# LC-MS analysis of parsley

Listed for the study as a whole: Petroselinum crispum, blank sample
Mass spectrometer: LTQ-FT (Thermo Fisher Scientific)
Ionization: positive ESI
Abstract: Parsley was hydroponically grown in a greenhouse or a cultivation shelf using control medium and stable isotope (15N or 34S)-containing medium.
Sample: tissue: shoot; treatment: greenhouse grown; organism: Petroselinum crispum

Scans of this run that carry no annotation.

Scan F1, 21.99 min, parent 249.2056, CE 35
114.877 27
116.879 8
173.061 100
174.923 9
230.947 28

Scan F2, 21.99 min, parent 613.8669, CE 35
355.099 73
356.154 7
466.264 4
484.158 100
485.220 11
595.180 22

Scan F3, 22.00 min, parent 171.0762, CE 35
89.032 100
97.052 8
109.062 6
110.933 11
124.877 31
129.090 13
134.955 5
138.876 41
142.955 15
152.930 89

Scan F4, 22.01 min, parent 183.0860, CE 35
128.996 10
141.997 15
146.957 59
164.912 100
165.979 7

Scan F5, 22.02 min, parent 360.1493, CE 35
179.852 17
198.062 16
288.992 22
306.761 17
314.114 16
324.371 19
325.028 100
341.897 43
342.858 83
351.041 15

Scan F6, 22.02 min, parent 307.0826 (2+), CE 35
129.926 94
242.757 34
269.693 39
275.654 45
298.666 100
355.097 95
356.149 12
409.216 11
484.129 59
538.292 16

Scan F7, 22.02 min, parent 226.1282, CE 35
162.935 11
180.070 6
208.140 41
208.846 100

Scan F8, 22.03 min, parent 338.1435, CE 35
129.953 100
132.070 10
175.918 5
208.898 6
291.186 6
291.895 66
293.334 7
319.861 10
321.105 6

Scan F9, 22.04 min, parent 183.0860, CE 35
129.017 9
141.891 14
146.930 58
164.946 100
166.022 7

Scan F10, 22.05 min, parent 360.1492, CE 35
127.149 15
177.841 16
197.228 23
271.752 15
295.075 16
306.371 19
324.731 100
342.231 98
343.051 72
350.682 33

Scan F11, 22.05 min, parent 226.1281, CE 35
162.808 11
180.088 5
208.167 33
208.887 100

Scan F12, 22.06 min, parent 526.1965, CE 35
182.188 25
303.918 29
364.108 19
376.030 28
378.925 28
382.081 13
397.122 100
472.896 15
481.932 15
510.214 17

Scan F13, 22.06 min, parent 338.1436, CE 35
129.896 100
132.111 8
176.038 6
207.099 7
208.950 6
291.856 63
293.995 5
320.187 8

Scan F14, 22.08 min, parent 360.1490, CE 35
127.117 11
180.019 24
196.197 15
198.104 24
289.157 20
295.312 19
296.315 15
316.137 11
324.748 100
341.413 27

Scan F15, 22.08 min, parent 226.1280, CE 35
162.892 11
208.192 26
208.795 100

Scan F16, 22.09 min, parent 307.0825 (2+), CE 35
129.932 100
242.688 30
269.680 39
275.693 57
298.679 99
355.097 96
356.131 13
409.159 14
484.085 68
538.220 18

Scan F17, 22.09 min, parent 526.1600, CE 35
164.980 6
181.952 6
279.261 8
341.315 6
351.049 10
362.992 11
391.828 9
394.380 5
396.997 100
427.980 10

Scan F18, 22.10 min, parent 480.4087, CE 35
175.996 18
181.982 24
266.081 27
275.283 18
318.064 34
350.864 95
352.111 27
433.761 21
436.223 38
462.275 100

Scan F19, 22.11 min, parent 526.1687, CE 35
181.919 18
251.187 12
288.155 9
361.123 9
363.996 26
380.036 15
397.108 100
427.821 11
430.055 9
508.107 30

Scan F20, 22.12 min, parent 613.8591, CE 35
355.118 69
355.995 6
466.260 4
484.140 100
485.173 12
595.172 19

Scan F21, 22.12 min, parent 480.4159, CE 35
182.199 30
302.866 27
303.998 33
307.233 25
318.260 32
348.344 16
351.112 66
374.192 15
375.962 23
462.204 100

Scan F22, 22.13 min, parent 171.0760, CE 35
72.024 13
88.877 100
97.018 8
110.923 14
125.090 31
135.106 14
138.930 12
143.089 15
152.995 68
153.910 12

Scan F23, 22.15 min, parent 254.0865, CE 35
206.065 6
208.063 4
210.135 10
219.041 82
236.090 35
236.879 100

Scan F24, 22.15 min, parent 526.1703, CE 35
183.197 7
337.031 23
353.104 11
363.849 9
396.028 14
397.118 100
406.319 11
434.309 6
466.168 22
508.282 25

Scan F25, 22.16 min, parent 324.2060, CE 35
268.138 100

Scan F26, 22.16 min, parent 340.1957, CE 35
129.953 10
131.968 100
175.010 8
209.183 11
211.014 8
293.883 23
295.126 10
322.053 32
323.004 15
325.123 13

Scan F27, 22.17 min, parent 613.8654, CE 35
355.075 71
356.182 8
466.223 4
484.107 100
485.201 10
595.211 19

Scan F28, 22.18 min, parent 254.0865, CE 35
149.939 5
151.052 7
176.158 11
193.979 7
206.056 8
209.983 22
219.026 66
236.151 78
236.810 100

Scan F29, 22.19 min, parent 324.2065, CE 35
268.178 100

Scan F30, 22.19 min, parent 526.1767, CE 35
287.978 9
300.215 13
318.107 14
336.406 17
346.365 8
364.004 19
397.026 100
428.208 18
464.203 10
477.281 10

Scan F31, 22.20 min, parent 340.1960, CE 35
130.062 10
132.048 100
174.977 9
177.957 6
235.900 52
271.094 7
294.172 14
316.942 12
322.240 29
323.222 24

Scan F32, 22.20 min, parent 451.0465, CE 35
131.944 18
182.003 24
289.169 39
353.186 11
359.095 11
361.276 12
391.157 100
396.202 22
407.225 17
432.960 51

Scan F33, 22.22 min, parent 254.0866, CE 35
150.030 4
151.040 5
206.126 13
208.095 5
209.991 18
219.093 100
236.970 64

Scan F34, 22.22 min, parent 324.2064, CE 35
268.122 100

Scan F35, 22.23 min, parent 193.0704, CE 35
128.929 9
146.884 100
156.977 47
164.969 11
175.088 22
176.083 5

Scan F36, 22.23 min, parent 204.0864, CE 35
59.941 72
113.991 61
125.957 51
138.032 21
144.013 33
145.009 70
156.050 24
168.005 100
186.146 79
187.110 24

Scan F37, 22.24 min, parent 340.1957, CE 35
126.848 8
132.068 100
162.917 11
212.833 9
213.868 8
236.035 48
316.961 15
322.150 23
323.023 17
325.120 14

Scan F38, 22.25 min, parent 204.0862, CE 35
59.940 73
113.931 57
125.953 52
143.935 35
145.003 70
155.923 32
162.922 43
168.031 100
185.979 67
187.032 34

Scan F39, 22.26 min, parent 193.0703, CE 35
128.883 10
146.899 100
156.890 46
163.055 5
165.054 15
174.963 23
176.103 7

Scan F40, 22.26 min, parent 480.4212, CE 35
181.971 52
187.062 55
318.121 71
351.051 100
375.057 51
405.738 47
420.863 50
434.115 57
444.208 53
461.930 47

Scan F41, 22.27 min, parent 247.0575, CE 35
133.963 8
156.044 5
168.991 8
173.021 5
187.016 5
201.077 12
204.890 10
218.970 9
229.150 100
230.049 7

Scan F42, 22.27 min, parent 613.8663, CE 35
355.051 70
356.150 10
484.167 100
485.202 11
595.173 22
596.241 5

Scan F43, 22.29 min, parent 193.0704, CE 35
128.952 6
146.953 100
156.876 51
163.015 4
165.115 10
174.929 23
176.007 6

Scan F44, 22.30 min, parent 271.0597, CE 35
119.008 16
144.927 19
152.972 100
203.070 42
225.050 23
229.028 31
230.028 35
242.921 18
252.051 26
253.014 38

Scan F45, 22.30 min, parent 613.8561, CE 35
355.076 62
356.165 8
466.200 6
484.106 100
485.047 12
595.257 18

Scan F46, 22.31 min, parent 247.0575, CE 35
133.884 6
158.997 11
168.877 10
172.969 6
201.123 11
211.036 7
218.022 6
219.030 6
229.091 100
230.159 12

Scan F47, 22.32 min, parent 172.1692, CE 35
89.049 13
99.986 5
110.051 12
112.043 15
120.869 7
125.965 100
130.106 19
130.984 10
144.044 22
153.897 56

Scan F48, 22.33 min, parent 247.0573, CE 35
126.904 8
134.057 10
161.066 7
173.040 6
200.931 19
205.073 7
219.118 14
229.111 100
230.118 14
232.083 10

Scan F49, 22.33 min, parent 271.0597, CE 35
144.931 20
153.002 100
203.066 53
224.991 22
229.086 45
229.961 26
235.156 12
243.173 15
252.135 30
253.041 41

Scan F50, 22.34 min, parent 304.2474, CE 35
131.980 6
198.959 7
200.078 6
213.925 12
246.213 6
258.039 13
263.099 10
268.242 6
286.178 100
286.976 56

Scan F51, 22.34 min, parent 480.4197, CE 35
182.182 60
304.033 27
307.012 64
318.053 100
350.726 75
405.265 74
420.668 45
435.672 29
458.154 26
461.770 81

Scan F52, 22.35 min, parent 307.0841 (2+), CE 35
129.939 95
242.644 37
260.887 12
269.533 32
275.566 43
298.614 96
355.176 100
409.148 13
484.116 72
538.185 14

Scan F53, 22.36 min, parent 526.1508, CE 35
288.939 13
334.183 23
346.365 14
364.164 26
384.216 10
397.124 100
434.229 34
436.145 34
467.172 91
480.269 23

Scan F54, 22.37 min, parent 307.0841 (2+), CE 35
129.956 87
242.572 27
260.927 9
269.589 34
275.610 43
298.544 79
355.102 100
409.062 11
484.181 60
538.248 14

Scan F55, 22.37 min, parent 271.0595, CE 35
152.986 100
157.993 9
163.137 11
203.103 23
211.182 11
224.900 32
229.071 27
230.064 25
252.190 26
253.094 44

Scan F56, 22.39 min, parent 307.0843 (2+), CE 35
129.917 97
242.527 26
260.851 11
269.527 30
275.631 62
298.567 91
355.132 100
409.054 14
484.135 65
538.113 16

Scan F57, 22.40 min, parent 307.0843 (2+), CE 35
129.999 84
242.692 33
261.071 7
269.633 35
275.567 51
298.570 91
355.105 100
409.199 10
484.122 67
538.168 17

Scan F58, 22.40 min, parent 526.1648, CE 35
317.150 59
317.954 33
349.659 35
352.348 23
364.998 33
397.147 42
428.265 44
445.330 30
489.681 28
508.263 100

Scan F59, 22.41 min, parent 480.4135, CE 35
304.347 39
307.097 29
318.265 27
324.676 36
362.287 36
382.171 48
421.215 24
434.147 36
435.062 24
461.944 100

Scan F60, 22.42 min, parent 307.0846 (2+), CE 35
129.933 87
242.595 30
260.935 11
269.556 36
275.634 52
298.508 95
355.112 100
409.165 14
484.122 72
538.217 15

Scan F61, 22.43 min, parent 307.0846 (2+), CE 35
130.014 73
242.669 33
260.964 8
269.646 31
275.675 41
298.597 73
355.138 100
409.215 12
484.156 52
538.297 17

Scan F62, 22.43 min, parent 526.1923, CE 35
299.977 27
327.272 63
346.030 29
351.075 39
366.235 29
391.959 37
397.034 100
405.815 34
473.364 30
508.078 34

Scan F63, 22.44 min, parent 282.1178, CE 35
200.008 100
218.220 14
221.948 39
227.116 15
235.954 36
240.078 25
254.226 35
264.045 37
266.034 78
266.988 25

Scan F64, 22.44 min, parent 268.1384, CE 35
135.923 74
151.010 23
169.986 94
209.112 9
212.045 9
222.032 27
239.877 11
249.264 13
250.149 100
251.034 28

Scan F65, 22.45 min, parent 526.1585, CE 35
181.999 21
343.344 28
346.288 57
361.101 31
380.776 40
397.166 100
480.180 57
480.849 22
506.162 28
507.932 100

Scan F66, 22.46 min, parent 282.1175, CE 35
173.926 36
199.933 100
236.031 36
239.937 15
247.198 17
249.941 21
263.093 15
264.289 33
266.097 87
266.953 16

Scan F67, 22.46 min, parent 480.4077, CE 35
270.947 17
304.133 17
306.209 18
336.169 19
345.919 26
365.398 13
415.947 13
444.077 75
462.131 100
463.389 17

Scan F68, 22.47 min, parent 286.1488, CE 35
106.963 10
123.965 47
189.044 10
197.166 12
240.154 11
245.084 12
257.876 12
267.780 21
268.933 100
271.129 7

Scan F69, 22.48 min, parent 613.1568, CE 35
355.035 85
466.280 5
484.095 100
538.176 4
595.241 30

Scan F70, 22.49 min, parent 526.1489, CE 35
182.153 41
232.098 28
332.996 34
364.198 41
392.089 54
397.038 100
427.165 47
432.280 25
490.428 27
502.749 30

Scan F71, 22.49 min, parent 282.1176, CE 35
173.873 26
200.055 66
221.953 21
235.973 35
239.204 15
246.221 16
246.980 12
264.104 79
265.125 14
265.991 100

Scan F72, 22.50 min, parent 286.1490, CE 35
106.968 10
123.048 10
124.012 49
213.037 8
224.033 8
239.807 8
251.220 7
268.191 32
269.018 100
270.912 11

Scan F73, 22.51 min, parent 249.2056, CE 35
100.914 6
114.934 33
116.916 12
172.981 100
175.099 6
231.052 15

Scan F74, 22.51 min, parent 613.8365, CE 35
355.076 62
356.149 7
466.186 6
484.125 100
485.187 10
595.151 18

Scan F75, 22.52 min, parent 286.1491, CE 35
107.092 14
123.103 6
124.093 46
197.999 4
240.071 5
254.322 5
258.102 5
268.337 21
269.014 100
271.115 6

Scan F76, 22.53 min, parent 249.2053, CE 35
100.951 5
114.958 27
116.918 12
172.926 100
175.134 4
231.031 15

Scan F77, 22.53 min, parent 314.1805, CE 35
106.980 48
132.037 20
134.918 19
268.820 67
272.918 8
278.319 21
279.011 39
296.220 100
297.142 45
300.075 8

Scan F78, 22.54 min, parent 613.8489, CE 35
355.091 58
356.229 8
466.313 4
484.177 100
485.238 16
595.117 19
596.289 4

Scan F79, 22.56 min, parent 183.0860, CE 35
128.997 10
141.959 13
146.973 62
164.961 100

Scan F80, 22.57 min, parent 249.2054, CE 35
115.005 30
116.893 13
172.972 100
175.091 4
230.943 24

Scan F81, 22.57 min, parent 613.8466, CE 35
355.184 76
356.228 5
466.156 6
484.135 100
485.153 13
595.180 23

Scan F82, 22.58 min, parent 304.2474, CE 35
172.013 9
199.056 4
258.094 6
262.945 12
274.115 6
286.304 100
287.131 23

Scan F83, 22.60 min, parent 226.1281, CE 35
208.244 31
208.848 100

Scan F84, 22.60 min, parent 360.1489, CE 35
180.182 9
198.100 9
276.929 5
288.907 21
306.924 12
311.897 8
313.828 7
325.042 83
330.163 5
342.753 100

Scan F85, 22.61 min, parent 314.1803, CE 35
107.030 54
132.115 25
261.087 16
269.088 86
272.830 14
278.909 52
286.302 22
295.950 100
296.841 94
300.056 23

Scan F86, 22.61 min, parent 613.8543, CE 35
355.042 68
356.142 13
409.128 5
466.180 7
484.107 100
485.157 22
595.322 24

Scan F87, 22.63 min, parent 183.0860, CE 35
128.995 9
141.913 14
146.959 58
164.938 100

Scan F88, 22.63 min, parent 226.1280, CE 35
120.055 8
145.005 6
162.974 100
166.130 5
180.024 30
181.062 8
185.031 6
191.028 7
198.071 6
209.997 14

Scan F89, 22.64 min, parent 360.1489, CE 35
144.977 6
162.965 12
178.018 8
196.092 10
289.121 12
306.695 7
314.912 7
324.211 16
324.931 100
343.295 13

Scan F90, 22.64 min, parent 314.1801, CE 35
106.904 97
132.139 33
134.987 13
269.207 76
271.018 21
278.863 65
286.292 20
296.028 100
296.958 63
300.187 37

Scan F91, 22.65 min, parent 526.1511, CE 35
200.012 36
361.022 19
364.286 100
384.060 24
397.003 26
410.927 38
427.686 22
431.341 43
466.419 43
508.462 43

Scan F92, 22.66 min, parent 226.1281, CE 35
162.968 10
208.248 29
208.886 100

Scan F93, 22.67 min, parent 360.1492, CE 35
162.867 6
179.227 6
196.203 9
289.316 8
305.797 11
306.889 16
324.120 26
324.872 84
341.213 7
342.697 100

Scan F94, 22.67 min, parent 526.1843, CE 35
165.062 80
182.078 80
213.835 52
310.747 100
397.105 70
414.251 93
427.792 55
435.822 96
492.068 67
507.569 52

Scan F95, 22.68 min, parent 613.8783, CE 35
355.134 74
356.186 13
484.177 100
485.255 11
595.160 23
596.272 6

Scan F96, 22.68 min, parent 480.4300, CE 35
182.018 38
318.035 100
346.226 15
347.981 30
351.104 14
364.150 17
382.047 16
450.318 14
462.310 31
463.001 16

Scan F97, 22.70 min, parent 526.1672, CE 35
165.963 39
333.815 22
337.311 37
360.134 39
364.220 57
397.351 31
428.129 47
462.831 44
491.042 46
508.323 100

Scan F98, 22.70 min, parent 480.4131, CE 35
317.946 74
348.351 60
351.296 50
360.986 42
383.921 36
420.130 43
431.715 53
433.799 88
436.139 55
462.102 100

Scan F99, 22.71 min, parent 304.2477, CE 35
172.094 14
199.163 12
258.036 11
263.046 7
274.106 6
286.091 100
286.947 62

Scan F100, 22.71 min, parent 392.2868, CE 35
148.956 100
150.005 68
166.905 20
168.017 10
279.012 9
280.079 19
333.059 5
356.089 5
374.114 17
375.220 7
